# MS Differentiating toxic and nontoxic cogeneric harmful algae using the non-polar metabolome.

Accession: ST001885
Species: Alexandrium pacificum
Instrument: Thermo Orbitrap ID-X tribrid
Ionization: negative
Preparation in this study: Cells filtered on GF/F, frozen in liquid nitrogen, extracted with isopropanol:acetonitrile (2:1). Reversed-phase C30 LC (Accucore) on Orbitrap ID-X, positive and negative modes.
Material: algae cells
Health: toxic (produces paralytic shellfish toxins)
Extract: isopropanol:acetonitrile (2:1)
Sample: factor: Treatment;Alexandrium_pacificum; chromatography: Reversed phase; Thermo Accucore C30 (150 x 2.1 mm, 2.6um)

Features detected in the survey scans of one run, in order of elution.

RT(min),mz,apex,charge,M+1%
4.01,671.538,2.1e5,-,-
4.01,718.607,2.0e5,-,-
4.02,465.432,1.2e6,-,-
4.02,537.490,9.2e5,1,37
4.02,665.572,8.3e5,1,54
4.02,720.623,6.4e5,-,-
4.02,663.557,6.1e5,-,-
4.02,736.618,6.0e5,-,-
4.02,708.623,5.9e5,-,-
4.02,631.567,5.7e5,1,43
4.02,692.591,4.8e5,-,-
4.02,652.560,4.6e5,-,-
4.02,784.475,4.6e5,1,55
4.02,609.510,4.5e5,1,39
4.02,715.500,4.4e5,-,-
4.02,835.667,4.0e5,-,-
4.02,1173.713,3.8e5,1,77
4.02,725.481,3.5e5,-,-
4.02,655.515,3.3e5,-,-
4.02,679.526,3.1e5,-,-
4.02,778.629,2.9e5,-,-
4.02,879.693,2.7e5,-,-
4.02,879.730,2.3e5,-,-
4.02,648.453,2.2e5,-,-
4.02,710.639,2.1e5,-,-
4.02,922.744,2.0e5,-,-
4.02,694.644,1.9e5,-,-
4.02,908.728,1.9e5,-,-
4.03,1080.933,9.7e5,1,80
4.03,649.449,8.6e5,1,53
4.03,793.693,5.3e5,-,-
4.03,764.649,5.0e5,-,-
4.03,765.661,4.9e5,-,-
4.03,889.871,3.9e5,1,76
4.03,667.588,3.1e5,-,-
4.03,766.629,3.0e5,-,-
4.03,397.369,2.9e5,-,-
4.03,709.562,2.6e5,-,-
4.03,790.561,2.6e5,-,-
4.03,991.783,2.5e5,-,-
